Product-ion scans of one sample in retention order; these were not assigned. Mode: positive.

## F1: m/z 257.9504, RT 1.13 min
m/z & rel. int. \\
123.1361 & 9 \\
125.0986 & 11 \\
133.9596 & 9 \\
134.9576 & 24 \\
147.0437 & 9 \\
149.1317 & 11 \\
176.0348 & 9 \\
177.1669 & 8 \\
178.9473 & 100 \\
179.9588 & 23 \\
180.9861 & 10 \\
196.9560 & 27 \\
197.9737 & 27 \\
207.1682 & 11 \\
212.9713 & 11 \\
218.9411 & 11 \\
234.9458 & 21 \\
256.0908 & 12 \\

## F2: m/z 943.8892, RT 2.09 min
m/z & rel. int. \\
107.9674 & 76 \\
135.0469 & 76 \\
398.1257 & 100 \\
443.8465 & 100 \\
514.9091 & 84 \\
642.7090 & 75 \\
714.6272 & 80 \\
741.7297 & 88 \\
766.2864 & 92 \\
772.2765 & 98 \\
786.7311 & 75 \\
790.6881 & 73 \\
818.7341 & 75 \\
822.8057 & 84 \\
825.6688 & 88 \\
833.4312 & 94 \\
882.2935 & 92 \\
940.9731 & 78 \\

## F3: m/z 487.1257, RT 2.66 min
m/z & rel. int. \\
133.1176 & 4 \\
211.0625 & 5 \\
239.7334 & 4 \\
255.0492 & 23 \\
255.0845 & 100 \\
256.0887 & 18 \\
257.0891 & 7 \\
270.1152 & 4 \\
271.0484 & 7 \\
283.3426 & 4 \\
284.9868 & 4 \\
305.0841 & 4 \\
319.8504 & 4 \\
329.1405 & 4 \\
386.0494 & 4 \\
405.4028 & 4 \\
413.2030 & 4 \\
444.8953 & 4 \\

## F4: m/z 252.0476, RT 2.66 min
m/z & rel. int. \\
103.0524 & 64 \\
119.0901 & 58 \\
139.0313 & 83 \\
140.9872 & 100 \\
147.0822 & 55 \\
153.0155 & 52 \\
168.0822 & 57 \\
169.9246 & 57 \\
172.0724 & 57 \\
193.0409 & 70 \\
195.0873 & 50 \\
198.0146 & 51 \\
199.9211 & 49 \\
219.9982 & 52 \\
230.0595 & 56 \\
233.0633 & 61 \\
243.0179 & 65 \\
250.2226 & 50 \\

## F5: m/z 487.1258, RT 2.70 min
m/z & rel. int. \\
66.9022 & 4 \\
101.9522 & 3 \\
144.8554 & 4 \\
164.9717 & 3 \\
211.0560 & 4 \\
219.9422 & 3 \\
221.0773 & 3 \\
254.0726 & 5 \\
255.0493 & 52 \\
255.0849 & 100 \\
256.0522 & 6 \\
256.0890 & 22 \\
334.0034 & 4 \\
356.1619 & 3 \\
363.8892 & 4 \\
391.1428 & 3 \\
398.4118 & 3 \\
477.8893 & 3 \\

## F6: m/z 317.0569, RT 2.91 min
m/z & rel. int. \\
99.0475 & 5 \\
117.0786 & 3 \\
144.9967 & 3 \\
149.9665 & 3 \\
158.1075 & 3 \\
171.1177 & 3 \\
181.0600 & 3 \\
202.0293 & 3 \\
214.1418 & 4 \\
238.0986 & 10 \\
239.0905 & 14 \\
240.0942 & 4 \\
241.1059 & 100 \\
242.1095 & 10 \\
263.0339 & 3 \\
299.9672 & 3 \\
315.1779 & 5 \\
315.2236 & 5 \\

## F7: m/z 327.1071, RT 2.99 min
m/z & rel. int. \\
125.0987 & 33 \\
161.0956 & 32 \\
180.0555 & 43 \\
183.0046 & 35 \\
221.1567 & 35 \\
223.0930 & 47 \\
225.0993 & 35 \\
233.0547 & 40 \\
237.1850 & 32 \\
253.1655 & 35 \\
270.0381 & 52 \\
271.0456 & 82 \\
271.0939 & 32 \\
273.0310 & 34 \\
289.1789 & 100 \\
307.2030 & 37 \\
309.1726 & 33 \\
325.1346 & 35 \\

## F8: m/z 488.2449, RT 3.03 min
m/z & rel. int. \\
158.9970 & 1 \\
169.0187 & 1 \\
209.0518 & 1 \\
227.0481 & 1 \\
238.1001 & 1 \\
239.0909 & 10 \\
239.1325 & 2 \\
241.1064 & 100 \\
242.1089 & 7 \\
255.0694 & 2 \\
255.1217 & 50 \\
256.1241 & 10 \\
257.1259 & 1 \\
270.0385 & 1 \\
273.0516 & 9 \\
274.0506 & 3 \\
275.0553 & 3 \\
343.6862 & 1 \\

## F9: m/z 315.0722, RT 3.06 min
m/z & rel. int. \\
140.9846 & 83 \\
143.0365 & 54 \\
161.0478 & 48 \\
162.0978 & 52 \\
180.9998 & 52 \\
202.0233 & 48 \\
207.1091 & 71 \\
221.0770 & 100 \\
227.0520 & 67 \\
239.0485 & 57 \\
239.0894 & 87 \\
253.0541 & 85 \\
269.2032 & 50 \\
275.0496 & 54 \\
289.0096 & 57 \\
295.0265 & 48 \\
297.1769 & 50 \\
313.1590 & 71 \\

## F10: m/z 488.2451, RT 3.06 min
m/z & rel. int. \\
127.0369 & 4 \\
169.0151 & 3 \\
199.0865 & 3 \\
235.1289 & 3 \\
239.0899 & 9 \\
241.1055 & 100 \\
242.1078 & 7 \\
249.1092 & 3 \\
255.1207 & 39 \\
256.1276 & 4 \\
257.1257 & 3 \\
269.1352 & 3 \\
270.1468 & 3 \\
273.0507 & 7 \\
275.0534 & 3 \\
334.6670 & 3 \\
413.2662 & 3 \\
414.2637 & 3 \\

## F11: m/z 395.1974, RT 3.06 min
m/z & rel. int. \\
113.0574 & 15 \\
147.1208 & 17 \\
167.1107 & 26 \\
196.1507 & 16 \\
270.0441 & 81 \\
271.0419 & 97 \\
283.0821 & 36 \\
288.0494 & 15 \\
289.0130 & 22 \\
306.1489 & 17 \\
307.0214 & 21 \\
313.1795 & 17 \\
315.1054 & 17 \\
317.0922 & 36 \\
329.1746 & 16 \\
392.2165 & 17 \\
393.1732 & 24 \\
393.2247 & 100 \\

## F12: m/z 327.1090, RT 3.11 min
m/z & rel. int. \\
97.0344 & 62 \\
100.9956 & 58 \\
121.0355 & 55 \\
139.1127 & 60 \\
155.0868 & 65 \\
161.0981 & 68 \\
207.1055 & 55 \\
213.0777 & 71 \\
223.0949 & 61 \\
239.0957 & 59 \\
267.3186 & 55 \\
273.1922 & 65 \\
289.1765 & 88 \\
290.1800 & 100 \\
291.1982 & 57 \\
307.1629 & 62 \\
325.1146 & 58 \\
325.1387 & 88 \\

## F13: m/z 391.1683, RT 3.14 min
m/z & rel. int. \\
94.0075 & 29 \\
160.9568 & 31 \\
167.0354 & 27 \\
201.1668 & 34 \\
217.0732 & 27 \\
237.0884 & 29 \\
237.1300 & 32 \\
265.1103 & 43 \\
276.0787 & 28 \\
291.0977 & 31 \\
292.2093 & 37 \\
295.0368 & 38 \\
311.0240 & 100 \\
312.0319 & 40 \\
346.1688 & 60 \\
375.1646 & 32 \\
384.6893 & 35 \\
389.1965 & 95 \\

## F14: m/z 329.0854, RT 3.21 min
m/z & rel. int. \\
116.9795 & 29 \\
139.0242 & 31 \\
142.1869 & 30 \\
144.0395 & 30 \\
147.0532 & 39 \\
157.9307 & 32 \\
169.0531 & 27 \\
177.1243 & 28 \\
204.9906 & 27 \\
239.1010 & 28 \\
244.1608 & 31 \\
249.1500 & 42 \\
251.1207 & 27 \\
253.2354 & 34 \\
299.1568 & 30 \\
309.8272 & 33 \\
327.1463 & 100 \\
327.1522 & 51 \\

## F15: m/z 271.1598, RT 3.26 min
m/z & rel. int. \\
55.9400 & 7 \\
91.0550 & 8 \\
105.0686 & 8 \\
130.0806 & 9 \\
131.0176 & 9 \\
131.0867 & 8 \\
135.1254 & 8 \\
145.0373 & 8 \\
145.0997 & 8 \\
157.1051 & 8 \\
187.0090 & 8 \\
189.7774 & 9 \\
190.0847 & 9 \\
192.9688 & 8 \\
207.1061 & 8 \\
253.1117 & 8 \\
255.1718 & 7 \\
269.1381 & 100 \\

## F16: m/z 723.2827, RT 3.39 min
m/z & rel. int. \\
181.0589 & 17 \\
199.0634 & 25 \\
211.0647 & 61 \\
221.0504 & 16 \\
223.0631 & 31 \\
225.1175 & 17 \\
227.0961 & 18 \\
229.0743 & 38 \\
247.0930 & 16 \\
251.1284 & 20 \\
293.1047 & 16 \\
345.1350 & 17 \\
355.1720 & 100 \\
363.1418 & 23 \\
365.1870 & 29 \\
381.1597 & 19 \\
393.2173 & 18 \\
395.2411 & 35 \\

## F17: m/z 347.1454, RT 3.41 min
m/z & rel. int. \\
151.0752 & 15 \\
163.0737 & 15 \\
187.0696 & 14 \\
191.0348 & 20 \\
201.1218 & 14 \\
207.0986 & 100 \\
208.1036 & 23 \\
213.1003 & 13 \\
259.1262 & 19 \\
260.1402 & 22 \\
273.1453 & 18 \\
299.1334 & 25 \\
301.1438 & 16 \\
303.1507 & 13 \\
313.1049 & 13 \\
313.1788 & 15 \\
330.1784 & 14 \\
345.1660 & 37 \\

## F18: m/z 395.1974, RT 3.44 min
m/z & rel. int. \\
131.0907 & 11 \\
137.0575 & 11 \\
141.0452 & 14 \\
147.0798 & 11 \\
159.1061 & 12 \\
247.1403 & 11 \\
259.1102 & 11 \\
279.1733 & 11 \\
281.1089 & 15 \\
297.1936 & 13 \\
315.1976 & 13 \\
316.1840 & 14 \\
317.2139 & 12 \\
323.1173 & 11 \\
355.1219 & 13 \\
355.1557 & 12 \\
360.0702 & 12 \\
393.2258 & 100 \\

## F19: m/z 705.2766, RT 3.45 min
m/z & rel. int. \\
193.0603 & 8 \\
205.0866 & 10 \\
207.1006 & 22 \\
208.1048 & 12 \\
211.0645 & 8 \\
230.0797 & 10 \\
241.0760 & 8 \\
247.1319 & 10 \\
319.1545 & 21 \\
329.1778 & 11 \\
331.1909 & 7 \\
355.1739 & 19 \\
363.1734 & 12 \\
364.1795 & 11 \\
365.1936 & 100 \\
366.1941 & 26 \\
377.2281 & 8 \\
380.2402 & 7 \\

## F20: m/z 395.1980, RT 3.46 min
m/z & rel. int. \\
166.0035 & 6 \\
191.1016 & 10 \\
207.0998 & 16 \\
211.0606 & 8 \\
253.7267 & 6 \\
293.2278 & 6 \\
315.2075 & 7 \\
317.2044 & 12 \\
343.6664 & 6 \\
349.1676 & 6 \\
351.1776 & 7 \\
377.1774 & 7 \\
383.4452 & 6 \\
392.2153 & 9 \\
393.0523 & 10 \\
393.1763 & 9 \\
393.2249 & 100 \\
393.3615 & 6 \\

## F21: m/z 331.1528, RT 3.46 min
m/z & rel. int. \\
125.0518 & 39 \\
159.0760 & 51 \\
159.1212 & 47 \\
173.0971 & 41 \\
181.0882 & 39 \\
189.1118 & 43 \\
191.1098 & 54 \\
207.1321 & 41 \\
212.9783 & 39 \\
223.0615 & 50 \\
228.0629 & 39 \\
230.0662 & 63 \\
243.1449 & 41 \\
261.1487 & 91 \\
267.1595 & 38 \\
315.2040 & 49 \\
329.1698 & 100 \\
329.2326 & 97 \\

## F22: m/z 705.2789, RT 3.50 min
m/z & rel. int. \\
111.0858 & 8 \\
115.1183 & 7 \\
164.0806 & 7 \\
207.0999 & 12 \\
247.1323 & 7 \\
319.1533 & 16 \\
320.1514 & 9 \\
331.1869 & 19 \\
347.1845 & 7 \\
348.1422 & 6 \\
355.1784 & 14 \\
359.2246 & 8 \\
363.1757 & 7 \\
365.1953 & 100 \\
366.1958 & 44 \\
367.1944 & 7 \\
395.2334 & 6 \\
420.1306 & 6 \\

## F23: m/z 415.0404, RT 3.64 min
m/z & rel. int. \\
147.1209 & 7 \\
153.0506 & 7 \\
178.0555 & 7 \\
185.0851 & 7 \\
201.0541 & 7 \\
221.0831 & 7 \\
234.1287 & 7 \\
238.0476 & 8 \\
238.0809 & 100 \\
239.0866 & 16 \\
240.0921 & 9 \\
253.0908 & 7 \\
275.1339 & 7 \\
302.0262 & 7 \\
323.1161 & 6 \\
327.1163 & 7 \\
350.9071 & 6 \\
369.1823 & 7 \\

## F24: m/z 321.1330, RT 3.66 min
m/z & rel. int. \\
147.0775 & 27 \\
147.1161 & 27 \\
151.0727 & 27 \\
151.1120 & 25 \\
159.0108 & 28 \\
159.0912 & 31 \\
162.9811 & 31 \\
175.0458 & 26 \\
209.0893 & 26 \\
221.2253 & 26 \\
239.1608 & 25 \\
240.9948 & 41 \\
241.1049 & 100 \\
243.1482 & 33 \\
261.0782 & 25 \\
277.2147 & 36 \\
301.2167 & 40 \\
319.1938 & 44 \\

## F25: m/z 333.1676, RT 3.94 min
m/z & rel. int. \\
107.0900 & 6 \\
125.1033 & 7 \\
140.9876 & 10 \\
153.0933 & 9 \\
155.1104 & 10 \\
165.0950 & 6 \\
205.1415 & 10 \\
206.1149 & 6 \\
249.1862 & 7 \\
276.9094 & 8 \\
286.1771 & 8 \\
287.1614 & 8 \\
290.1832 & 8 \\
299.2013 & 9 \\
313.1812 & 10 \\
315.1915 & 6 \\
317.2153 & 8 \\
331.1890 & 100 \\

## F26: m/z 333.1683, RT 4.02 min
m/z & rel. int. \\
97.9011 & 9 \\
107.0571 & 11 \\
121.0663 & 9 \\
155.0869 & 10 \\
155.1093 & 9 \\
156.1074 & 9 \\
161.0957 & 16 \\
169.1056 & 9 \\
177.1005 & 9 \\
189.0899 & 13 \\
191.9252 & 10 \\
199.1253 & 9 \\
217.1302 & 10 \\
255.0569 & 10 \\
258.1050 & 9 \\
285.0707 & 10 \\
315.0909 & 10 \\
331.1887 & 100 \\

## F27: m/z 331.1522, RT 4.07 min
m/z & rel. int. \\
117.0743 & 50 \\
131.0848 & 62 \\
133.0993 & 86 \\
149.0952 & 100 \\
165.1149 & 48 \\
201.0034 & 52 \\
206.1190 & 48 \\
211.0626 & 53 \\
217.1174 & 75 \\
236.9985 & 54 \\
245.1511 & 50 \\
255.0527 & 67 \\
255.1252 & 78 \\
255.1707 & 83 \\
278.8143 & 56 \\
289.1215 & 56 \\
329.1724 & 81 \\
329.2137 & 88 \\

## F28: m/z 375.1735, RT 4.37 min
m/z & rel. int. \\
124.8803 & 17 \\
157.9355 & 16 \\
186.1451 & 15 \\
195.1182 & 16 \\
203.1015 & 21 \\
204.0254 & 19 \\
219.1190 & 19 \\
228.8779 & 17 \\
260.0911 & 17 \\
294.1620 & 21 \\
295.1973 & 21 \\
311.1702 & 26 \\
318.8575 & 16 \\
331.1575 & 22 \\
341.1686 & 18 \\
357.2041 & 20 \\
373.1952 & 100 \\
373.2363 & 19 \\

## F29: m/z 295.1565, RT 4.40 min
m/z & rel. int. \\
119.0856 & 46 \\
149.1338 & 55 \\
157.1027 & 38 \\
158.9639 & 62 \\
161.1371 & 37 \\
164.0523 & 42 \\
193.1458 & 42 \\
212.1654 & 36 \\
235.1308 & 37 \\
259.2076 & 100 \\
275.0740 & 36 \\
275.1990 & 46 \\
276.2254 & 50 \\
277.2177 & 96 \\
293.0876 & 39 \\
293.1692 & 58 \\
293.2079 & 40 \\
293.2432 & 76 \\

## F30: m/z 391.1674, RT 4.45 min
m/z & rel. int. \\
131.0110 & 15 \\
149.0255 & 23 \\
191.0693 & 15 \\
209.0806 & 18 \\
236.0312 & 16 \\
257.0478 & 16 \\
261.1199 & 14 \\
263.0876 & 19 \\
287.1665 & 24 \\
299.1956 & 19 \\
323.1520 & 22 \\
343.1428 & 19 \\
345.1679 & 19 \\
347.1548 & 24 \\
374.1980 & 18 \\
376.2350 & 15 \\
389.1818 & 38 \\
389.2303 & 100 \\

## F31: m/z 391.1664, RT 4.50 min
m/z & rel. int. \\
152.0493 & 20 \\
163.0088 & 20 \\
165.0495 & 22 \\
181.0436 & 21 \\
195.1067 & 23 \\
217.1246 & 30 \\
223.1248 & 26 \\
233.0803 & 25 \\
235.0930 & 36 \\
277.1132 & 29 \\
287.1603 & 31 \\
325.6541 & 21 \\
329.1747 & 23 \\
345.1704 & 100 \\
346.1726 & 25 \\
347.1510 & 29 \\
365.1652 & 20 \\
389.2308 & 44 \\

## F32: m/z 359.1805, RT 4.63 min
m/z & rel. int. \\
131.9673 & 41 \\
143.0892 & 49 \\
151.0459 & 37 \\
156.0925 & 37 \\
173.1128 & 42 \\
201.1670 & 48 \\
225.0775 & 48 \\
245.0824 & 37 \\
257.0763 & 37 \\
257.1082 & 37 \\
267.2668 & 40 \\
274.1508 & 41 \\
279.2165 & 37 \\
299.1059 & 42 \\
303.1888 & 48 \\
326.2004 & 40 \\
357.2014 & 100 \\
357.3986 & 42 \\

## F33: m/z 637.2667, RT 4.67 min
m/z & rel. int. \\
164.0754 & 10 \\
225.0547 & 10 \\
236.0768 & 10 \\
245.1182 & 9 \\
271.1007 & 9 \\
285.1456 & 40 \\
313.1742 & 14 \\
329.1437 & 9 \\
331.1890 & 100 \\
332.1902 & 26 \\
333.1843 & 14 \\
347.1511 & 14 \\
349.1801 & 9 \\
379.9528 & 9 \\
387.2234 & 9 \\
502.1788 & 9 \\
533.2444 & 9 \\
533.2812 & 10 \\

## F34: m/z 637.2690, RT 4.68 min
m/z & rel. int. \\
115.0755 & 10 \\
158.1058 & 12 \\
191.0382 & 10 \\
193.0823 & 10 \\
204.1092 & 10 \\
205.0885 & 10 \\
244.1296 & 11 \\
245.1156 & 16 \\
273.0542 & 10 \\
285.1472 & 38 \\
331.1876 & 100 \\
333.1828 & 12 \\
345.9763 & 10 \\
347.1589 & 11 \\
351.1828 & 10 \\
445.2310 & 10 \\
556.3476 & 10 \\
575.3958 & 11 \\

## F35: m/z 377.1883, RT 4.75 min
m/z & rel. int. \\
135.0814 & 26 \\
147.0773 & 42 \\
159.0851 & 27 \\
183.0133 & 26 \\
206.9673 & 26 \\
241.1076 & 36 \\
249.1482 & 26 \\
290.1788 & 28 \\
311.1249 & 27 \\
315.1670 & 34 \\
317.2199 & 27 \\
323.1779 & 29 \\
324.9323 & 31 \\
329.1471 & 47 \\
331.1916 & 37 \\
333.1706 & 48 \\
375.2142 & 100 \\
375.2587 & 46 \\

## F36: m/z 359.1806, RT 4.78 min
m/z & rel. int. \\
147.1190 & 32 \\
169.0952 & 25 \\
186.0801 & 25 \\
188.1112 & 41 \\
191.0767 & 26 \\
208.0598 & 26 \\
215.1011 & 26 \\
215.1397 & 35 \\
221.0977 & 25 \\
246.1460 & 39 \\
275.1658 & 32 \\
283.0705 & 34 \\
303.8995 & 30 \\
325.2321 & 38 \\
326.0349 & 30 \\
328.2778 & 26 \\
356.2925 & 27 \\
357.2012 & 100 \\

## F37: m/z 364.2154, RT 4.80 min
m/z & rel. int. \\
119.0835 & 55 \\
159.1160 & 53 \\
181.1335 & 50 \\
185.1255 & 53 \\
203.1478 & 49 \\
224.1000 & 59 \\
256.8782 & 55 \\
263.1207 & 74 \\
286.3085 & 55 \\
289.1379 & 100 \\
305.2368 & 55 \\
307.1175 & 70 \\
323.1594 & 66 \\
332.2132 & 50 \\
333.1426 & 51 \\
346.8949 & 67 \\
361.2336 & 59 \\
362.2379 & 75 \\

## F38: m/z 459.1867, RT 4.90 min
m/z & rel. int. \\
175.1799 & 39 \\
187.1106 & 38 \\
206.0949 & 40 \\
239.0958 & 42 \\
241.1051 & 100 \\
242.1154 & 52 \\
288.9148 & 36 \\
291.1487 & 49 \\
359.2272 & 39 \\
360.1431 & 40 \\
365.1542 & 39 \\
368.2990 & 45 \\
377.2369 & 36 \\
390.2491 & 42 \\
426.8891 & 35 \\
435.1249 & 38 \\
451.4984 & 46 \\
457.1320 & 47 \\

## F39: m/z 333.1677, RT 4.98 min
m/z & rel. int. \\
165.0531 & 3 \\
175.1098 & 3 \\
191.0711 & 3 \\
191.1049 & 4 \\
205.1219 & 9 \\
244.1435 & 5 \\
245.1161 & 15 \\
245.1543 & 6 \\
246.1176 & 4 \\
246.1601 & 100 \\
247.1636 & 13 \\
262.1776 & 3 \\
275.2071 & 3 \\
278.1499 & 5 \\
279.1521 & 4 \\
285.1487 & 4 \\
313.1797 & 4 \\
331.1894 & 8 \\

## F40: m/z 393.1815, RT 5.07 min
m/z & rel. int. \\
110.9808 & 12 \\
163.0061 & 11 \\
199.0690 & 11 \\
207.0961 & 11 \\
211.0638 & 16 \\
217.1240 & 12 \\
235.1314 & 100 \\
236.1622 & 17 \\
253.1416 & 15 \\
261.1177 & 20 \\
291.1310 & 13 \\
292.1322 & 11 \\
309.1347 & 18 \\
315.1918 & 21 \\
341.2128 & 11 \\
347.1801 & 13 \\
349.1687 & 18 \\
359.2118 & 12 \\

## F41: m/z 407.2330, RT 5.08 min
m/z & rel. int. \\
189.0843 & 37 \\
232.1084 & 41 \\
238.0227 & 35 \\
261.1291 & 45 \\
280.1382 & 34 \\
287.1627 & 50 \\
295.0982 & 36 \\
309.2001 & 49 \\
315.1542 & 60 \\
321.2542 & 41 \\
331.1640 & 76 \\
333.2039 & 100 \\
350.1725 & 36 \\
359.1388 & 37 \\
360.8912 & 34 \\
361.8675 & 45 \\
392.2609 & 38 \\
405.2676 & 76 \\

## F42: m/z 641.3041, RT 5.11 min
m/z & rel. int. \\
173.0980 & 3 \\
195.0982 & 3 \\
206.1277 & 5 \\
207.0990 & 15 \\
208.0990 & 3 \\
246.1604 & 5 \\
247.1308 & 4 \\
247.1577 & 3 \\
286.1503 & 4 \\
287.1635 & 22 \\
315.1931 & 13 \\
316.2015 & 4 \\
331.1698 & 6 \\
333.2050 & 100 \\
334.2065 & 19 \\
335.2120 & 4 \\
349.1633 & 5 \\
355.1840 & 3 \\

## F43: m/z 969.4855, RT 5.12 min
m/z & rel. int. \\
211.0657 & 17 \\
223.0999 & 11 \\
225.0806 & 12 \\
247.0814 & 16 \\
291.1264 & 40 \\
309.1343 & 23 \\
331.1565 & 72 \\
332.1638 & 29 \\
333.1671 & 16 \\
349.1687 & 100 \\
350.1748 & 27 \\
365.1586 & 11 \\
367.1825 & 27 \\
368.1894 & 11 \\
503.2705 & 22 \\
583.3350 & 14 \\
641.3770 & 27 \\
659.3814 & 12 \\

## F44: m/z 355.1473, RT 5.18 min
m/z & rel. int. \\
133.1038 & 17 \\
135.0837 & 15 \\
216.1114 & 21 \\
217.0835 & 27 \\
228.1115 & 20 \\
229.0817 & 80 \\
229.1210 & 57 \\
257.1090 & 23 \\
268.1453 & 17 \\
270.1590 & 65 \\
271.1263 & 18 \\
275.2049 & 15 \\
297.1452 & 16 \\
303.1809 & 23 \\
311.1644 & 21 \\
312.1935 & 19 \\
337.1746 & 100 \\
353.1868 & 17 \\

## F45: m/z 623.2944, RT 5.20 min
m/z & rel. int. \\
122.1087 & 12 \\
151.0066 & 9 \\
204.0625 & 10 \\
259.1644 & 10 \\
277.2175 & 10 \\
313.1748 & 11 \\
315.1943 & 100 \\
316.1970 & 19 \\
317.1717 & 19 \\
331.1621 & 18 \\
333.2052 & 12 \\
349.1766 & 15 \\
350.1726 & 10 \\
401.2331 & 10 \\
473.2094 & 10 \\
495.3994 & 10 \\
583.6663 & 10 \\
604.1361 & 9 \\

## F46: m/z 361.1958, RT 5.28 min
m/z & rel. int. \\
107.0530 & 5 \\
149.0950 & 9 \\
168.1388 & 7 \\
171.1254 & 5 \\
207.7900 & 6 \\
212.0553 & 6 \\
226.9514 & 6 \\
228.0506 & 5 \\
312.1559 & 7 \\
318.8791 & 5 \\
322.2135 & 18 \\
325.0077 & 6 \\
327.3984 & 5 \\
330.7347 & 5 \\
345.0956 & 7 \\
358.3924 & 5 \\
359.2198 & 100 \\
361.1964 & 11 \\

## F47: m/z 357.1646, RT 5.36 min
m/z & rel. int. \\
187.1088 & 35 \\
189.0897 & 22 \\
193.0858 & 22 \\
229.0832 & 25 \\
230.1291 & 60 \\
259.1343 & 23 \\
268.1784 & 18 \\
271.1204 & 19 \\
275.1989 & 21 \\
279.1969 & 25 \\
309.1381 & 25 \\
311.1625 & 100 \\
312.1644 & 21 \\
332.2241 & 21 \\
339.1902 & 49 \\
355.1305 & 22 \\
355.1847 & 57 \\
355.2806 & 26 \\

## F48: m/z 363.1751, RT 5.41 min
m/z & rel. int. \\
154.9801 & 11 \\
168.0742 & 12 \\
195.0453 & 16 \\
203.1051 & 12 \\
243.0452 & 13 \\
247.1394 & 10 \\
251.2339 & 12 \\
283.1110 & 12 \\
298.3038 & 12 \\
306.6780 & 11 \\
313.1219 & 14 \\
337.1586 & 11 \\
340.1435 & 12 \\
341.9263 & 10 \\
353.8807 & 11 \\
360.1994 & 13 \\
361.2356 & 100 \\
361.3676 & 17 \\

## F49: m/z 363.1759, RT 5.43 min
m/z & rel. int. \\
111.0143 & 5 \\
115.1502 & 4 \\
147.1130 & 4 \\
148.1243 & 4 \\
152.0675 & 4 \\
168.8493 & 5 \\
173.1492 & 4 \\
187.1513 & 4 \\
207.1018 & 6 \\
216.7974 & 4 \\
240.0476 & 5 \\
283.0733 & 5 \\
284.1268 & 4 \\
303.0497 & 5 \\
328.2717 & 6 \\
329.8844 & 4 \\
360.2218 & 7 \\
361.2358 & 100 \\

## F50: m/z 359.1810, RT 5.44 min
m/z & rel. int. \\
134.1045 & 40 \\
135.0813 & 59 \\
138.0401 & 38 \\
149.0925 & 55 \\
159.1209 & 41 \\
189.0918 & 100 \\
211.1489 & 48 \\
216.1151 & 41 \\
230.1227 & 96 \\
231.1318 & 48 \\
232.0325 & 41 \\
237.1758 & 38 \\
247.1587 & 44 \\
255.0979 & 42 \\
259.1317 & 53 \\
271.1316 & 77 \\
320.0422 & 45 \\
357.2062 & 83 \\

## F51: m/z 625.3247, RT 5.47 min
m/z & rel. int. \\
199.1503 & 55 \\
213.0912 & 56 \\
234.1933 & 59 \\
251.0479 & 54 \\
285.1174 & 67 \\
287.1140 & 54 \\
293.2187 & 63 \\
311.1140 & 78 \\
315.1046 & 58 \\
315.1929 & 100 \\
336.2487 & 88 \\
344.0423 & 55 \\
376.2589 & 72 \\
400.0933 & 64 \\
515.0075 & 97 \\
540.2534 & 83 \\
556.0091 & 64 \\
585.0901 & 60 \\

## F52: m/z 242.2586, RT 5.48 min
m/z & rel. int. \\
113.0601 & 83 \\
120.8756 & 83 \\
140.9883 & 83 \\
161.9050 & 88 \\
162.1001 & 98 \\
162.9787 & 88 \\
166.0802 & 83 \\
170.0680 & 88 \\
180.1223 & 90 \\
182.0777 & 97 \\
188.0947 & 98 \\
189.1280 & 100 \\
193.1021 & 83 \\
196.0975 & 88 \\
197.1023 & 86 \\
212.2118 & 86 \\
213.0980 & 92 \\
231.0865 & 90 \\

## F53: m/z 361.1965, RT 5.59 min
m/z & rel. int. \\
133.1040 & 14 \\
135.0536 & 15 \\
153.0485 & 15 \\
165.0149 & 15 \\
187.1133 & 13 \\
191.0678 & 25 \\
203.1593 & 12 \\
213.1277 & 16 \\
214.1263 & 16 \\
226.9523 & 19 \\
231.1025 & 19 \\
232.1031 & 13 \\
322.0182 & 12 \\
339.1900 & 13 \\
341.1747 & 13 \\
358.2107 & 14 \\
358.2360 & 21 \\
359.2209 & 100 \\

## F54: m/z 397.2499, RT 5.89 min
m/z & rel. int. \\
98.0390 & 9 \\
99.0387 & 7 \\
113.0244 & 11 \\
211.1308 & 10 \\
225.1488 & 7 \\
253.1797 & 12 \\
254.1871 & 12 \\
269.1726 & 15 \\
283.1921 & 13 \\
295.1890 & 100 \\
296.1935 & 12 \\
297.1837 & 7 \\
317.2108 & 15 \\
323.2192 & 21 \\
324.2165 & 7 \\
379.2833 & 20 \\
380.2861 & 8 \\
394.3301 & 10 \\

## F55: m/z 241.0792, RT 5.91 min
m/z & rel. int. \\
109.0664 & 49 \\
109.1015 & 46 \\
159.0872 & 44 \\
159.1235 & 53 \\
162.9761 & 100 \\
165.0890 & 53 \\
170.1606 & 45 \\
178.0871 & 47 \\
179.9354 & 47 \\
181.0746 & 43 \\
185.1065 & 52 \\
195.1482 & 57 \\
207.1340 & 84 \\
217.1082 & 56 \\
222.0042 & 43 \\
230.7488 & 43 \\
232.0417 & 44 \\
239.0894 & 98 \\

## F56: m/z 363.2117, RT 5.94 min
m/z & rel. int. \\
158.9722 & 9 \\
163.1459 & 7 \\
175.7995 & 8 \\
179.1326 & 7 \\
213.1611 & 8 \\
221.1064 & 10 \\
226.9588 & 10 \\
233.1715 & 18 \\
282.9035 & 7 \\
286.2715 & 9 \\
293.0928 & 8 \\
295.2350 & 8 \\
303.2577 & 8 \\
305.1429 & 9 \\
319.2594 & 8 \\
329.1680 & 13 \\
361.2358 & 100 \\
363.2101 & 14 \\

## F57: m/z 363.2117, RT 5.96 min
m/z & rel. int. \\
102.9998 & 10 \\
141.9519 & 9 \\
145.0708 & 9 \\
225.1591 & 9 \\
234.1801 & 11 \\
256.1609 & 10 \\
288.1910 & 9 \\
289.7509 & 10 \\
300.1219 & 9 \\
316.2257 & 14 \\
319.2043 & 10 \\
320.8940 & 9 \\
321.1472 & 9 \\
343.1237 & 11 \\
346.2528 & 10 \\
361.1629 & 13 \\
361.2367 & 100 \\
363.2065 & 16 \\

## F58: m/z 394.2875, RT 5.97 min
m/z & rel. int. \\
98.0370 & 63 \\
113.0226 & 100 \\
152.9943 & 57 \\
169.0822 & 95 \\
178.9275 & 55 \\
203.1053 & 61 \\
211.0391 & 57 \\
219.1337 & 59 \\
223.0405 & 57 \\
259.2124 & 63 \\
288.1065 & 68 \\
288.7353 & 56 \\
293.2036 & 59 \\
295.1892 & 74 \\
295.2274 & 59 \\
317.2176 & 80 \\
369.1626 & 56 \\
392.3120 & 71 \\

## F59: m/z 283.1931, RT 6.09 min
m/z & rel. int. \\
110.1060 & 78 \\
162.0647 & 82 \\
172.0432 & 82 \\
172.1711 & 78 \\
208.9422 & 84 \\
213.0711 & 75 \\
216.1591 & 81 \\
222.2286 & 78 \\
230.9364 & 87 \\
241.1345 & 100 \\
244.9607 & 74 \\
245.1539 & 82 \\
250.0304 & 84 \\
260.0496 & 75 \\
263.2380 & 93 \\
263.9189 & 78 \\
266.2643 & 75 \\
281.2355 & 79 \\

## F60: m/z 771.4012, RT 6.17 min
m/z & rel. int. \\
135.0605 & 76 \\
149.1363 & 69 \\
212.1190 & 69 \\
233.0768 & 72 \\
297.2445 & 100 \\
309.2001 & 78 \\
349.2902 & 85 \\
361.1332 & 78 \\
387.1408 & 75 \\
397.2894 & 82 \\
450.3061 & 76 \\
516.4361 & 85 \\
535.0750 & 79 \\
684.3729 & 82 \\
696.7855 & 72 \\
712.2654 & 88 \\
767.5187 & 87 \\
769.4506 & 70 \\

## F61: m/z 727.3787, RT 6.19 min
m/z & rel. int. \\
226.9519 & 73 \\
235.1366 & 67 \\
243.1062 & 71 \\
297.2460 & 71 \\
342.9212 & 90 \\
367.2187 & 65 \\
441.2917 & 66 \\
454.1924 & 100 \\
480.0669 & 71 \\
498.2035 & 73 \\
576.4276 & 80 \\
583.2530 & 79 \\
634.7902 & 96 \\
655.8752 & 65 \\
703.0948 & 69 \\
705.9742 & 65 \\
711.8145 & 69 \\
725.2816 & 79 \\

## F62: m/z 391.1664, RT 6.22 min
m/z & rel. int. \\
96.0545 & 44 \\
107.0107 & 36 \\
113.0431 & 38 \\
135.0428 & 39 \\
143.0948 & 41 \\
165.0531 & 96 \\
194.0522 & 49 \\
219.0610 & 57 \\
235.1293 & 73 \\
275.3215 & 38 \\
297.9601 & 38 \\
314.0983 & 44 \\
336.9791 & 37 \\
343.9684 & 41 \\
347.6774 & 39 \\
359.8821 & 39 \\
388.2916 & 46 \\
389.2617 & 100 \\

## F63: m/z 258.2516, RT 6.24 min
m/z & rel. int. \\
163.0441 & 15 \\
164.0777 & 14 \\
165.1605 & 15 \\
171.0731 & 20 \\
176.9863 & 14 \\
178.8741 & 21 \\
182.0857 & 15 \\
190.1720 & 14 \\
196.1392 & 14 \\
199.1041 & 17 \\
204.0707 & 15 \\
216.9273 & 19 \\
219.1123 & 29 \\
224.9081 & 17 \\
233.9252 & 16 \\
240.2634 & 18 \\
241.2702 & 14 \\
256.3017 & 100 \\

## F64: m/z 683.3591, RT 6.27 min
m/z & rel. int. \\
231.0724 & 44 \\
241.1035 & 97 \\
253.1687 & 50 \\
263.1562 & 46 \\
401.1093 & 46 \\
414.4091 & 50 \\
542.3190 & 54 \\
555.2632 & 46 \\
571.2252 & 46 \\
577.7900 & 46 \\
587.3361 & 47 \\
594.5555 & 55 \\
607.2319 & 50 \\
622.7866 & 46 \\
656.2775 & 52 \\
662.4570 & 100 \\
663.4442 & 50 \\
680.5166 & 47 \\

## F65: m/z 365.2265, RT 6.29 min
m/z & rel. int. \\
158.9630 & 31 \\
201.0961 & 25 \\
206.1518 & 26 \\
207.1333 & 26 \\
211.0997 & 25 \\
222.1447 & 31 \\
236.0428 & 26 \\
262.1822 & 25 \\
272.1666 & 24 \\
288.8738 & 30 \\
300.9030 & 31 \\
301.2140 & 40 \\
320.8902 & 43 \\
347.0356 & 27 \\
347.1765 & 25 \\
357.6841 & 26 \\
363.1914 & 30 \\
363.2490 & 100 \\

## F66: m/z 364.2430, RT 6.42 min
m/z & rel. int. \\
107.0900 & 10 \\
133.1106 & 8 \\
193.1458 & 9 \\
221.1776 & 22 \\
226.9558 & 9 \\
232.1691 & 9 \\
242.1679 & 7 \\
250.1841 & 8 \\
253.1687 & 9 \\
260.2004 & 10 \\
262.1782 & 100 \\
263.1782 & 15 \\
279.2362 & 9 \\
285.2285 & 8 \\
286.3036 & 8 \\
338.9187 & 8 \\
346.2692 & 10 \\
362.2372 & 8 \\

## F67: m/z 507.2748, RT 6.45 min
m/z & rel. int. \\
127.0382 & 42 \\
155.0706 & 100 \\
170.0592 & 54 \\
172.0691 & 50 \\
183.1239 & 45 \\
227.1285 & 45 \\
261.0871 & 47 \\
287.1409 & 42 \\
336.1392 & 45 \\
364.1351 & 53 \\
371.1652 & 44 \\
386.9056 & 55 \\
413.0121 & 46 \\
445.2262 & 47 \\
445.7808 & 44 \\
468.1951 & 46 \\
504.0355 & 50 \\
505.4307 & 52 \\

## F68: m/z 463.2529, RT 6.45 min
m/z & rel. int. \\
95.8595 & 12 \\
134.0984 & 39 \\
135.1008 & 17 \\
143.0289 & 17 \\
144.0321 & 20 \\
179.0048 & 16 \\
179.1431 & 13 \\
181.0014 & 27 \\
188.0574 & 22 \\
199.0980 & 12 \\
206.9958 & 21 \\
208.9954 & 19 \\
219.0964 & 100 \\
220.1072 & 16 \\
242.9749 & 35 \\
244.9750 & 21 \\
246.9690 & 16 \\
377.1877 & 18 \\

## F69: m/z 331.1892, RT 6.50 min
m/z & rel. int. \\
107.0117 & 55 \\
137.1318 & 51 \\
149.0512 & 54 \\
153.0952 & 52 \\
161.0930 & 51 \\
162.1406 & 54 \\
165.0813 & 59 \\
171.1018 & 53 \\
200.0615 & 53 \\
220.9307 & 67 \\
247.1273 & 68 \\
256.1226 & 54 \\
281.8732 & 52 \\
285.1846 & 49 \\
293.9047 & 57 \\
323.6918 & 50 \\
329.2450 & 100 \\
329.2704 & 53 \\

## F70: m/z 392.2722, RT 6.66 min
m/z & rel. int. \\
149.0282 & 86 \\
187.1119 & 100 \\
196.9040 & 62 \\
205.1187 & 96 \\
225.1532 & 56 \\
239.1511 & 54 \\
243.1043 & 62 \\
247.1682 & 54 \\
300.1048 & 62 \\
307.1839 & 82 \\
312.2567 & 68 \\
330.2462 & 59 \\
332.2786 & 62 \\
336.8807 & 53 \\
352.1532 & 63 \\
354.1319 & 60 \\
377.1720 & 56 \\
389.2705 & 54 \\

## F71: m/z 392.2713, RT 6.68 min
m/z & rel. int. \\
132.0287 & 55 \\
167.0332 & 55 \\
201.9182 & 63 \\
226.1037 & 54 \\
241.1960 & 54 \\
261.1450 & 48 \\
311.0401 & 59 \\
311.2584 & 65 \\
311.2964 & 67 \\
312.2678 & 100 \\
318.8964 & 58 \\
339.0906 & 49 \\
349.1858 & 57 \\
352.7806 & 57 \\
352.9264 & 48 \\
359.2253 & 66 \\
375.1949 & 53 \\
389.1483 & 53 \\

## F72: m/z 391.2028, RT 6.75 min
m/z & rel. int. \\
62.9489 & 15 \\
149.0235 & 26 \\
184.9249 & 16 \\
229.0614 & 15 \\
247.1021 & 17 \\
299.1947 & 15 \\
305.1529 & 17 \\
311.2551 & 100 \\
312.2566 & 31 \\
324.1107 & 15 \\
331.0927 & 17 \\
348.8881 & 17 \\
354.1239 & 17 \\
367.4202 & 16 \\
373.1656 & 20 \\
383.1793 & 18 \\
389.2672 & 44 \\
389.3321 & 17 \\

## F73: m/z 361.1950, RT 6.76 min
m/z & rel. int. \\
56.0084 & 7 \\
179.0950 & 10 \\
196.1280 & 6 \\
211.2152 & 9 \\
219.1069 & 6 \\
222.1526 & 8 \\
229.9147 & 7 \\
233.1326 & 7 \\
234.1481 & 100 \\
235.1466 & 9 \\
237.1418 & 6 \\
263.1268 & 7 \\
281.2550 & 6 \\
304.2946 & 7 \\
315.7972 & 7 \\
320.2301 & 7 \\
346.2712 & 7 \\
359.2203 & 13 \\

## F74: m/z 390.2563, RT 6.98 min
m/z & rel. int. \\
109.1057 & 5 \\
187.0288 & 4 \\
189.1170 & 4 \\
220.9288 & 5 \\
221.1723 & 6 \\
261.2056 & 10 \\
262.1785 & 24 \\
272.2060 & 7 \\
290.2071 & 8 \\
299.0194 & 5 \\
300.8982 & 5 \\
302.2104 & 22 \\
311.2572 & 100 \\
312.2614 & 16 \\
318.2003 & 5 \\
343.1900 & 6 \\
372.2856 & 13 \\
373.2956 & 11 \\

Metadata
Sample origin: Cyanobacteria
MS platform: maXis
Preparation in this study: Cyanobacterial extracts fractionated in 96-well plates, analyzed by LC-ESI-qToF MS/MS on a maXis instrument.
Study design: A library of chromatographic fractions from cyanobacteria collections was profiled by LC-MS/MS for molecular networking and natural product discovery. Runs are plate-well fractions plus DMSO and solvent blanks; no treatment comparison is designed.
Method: LC-ESI-qToF MS/MS, maXis
Study: Cyanobacteria
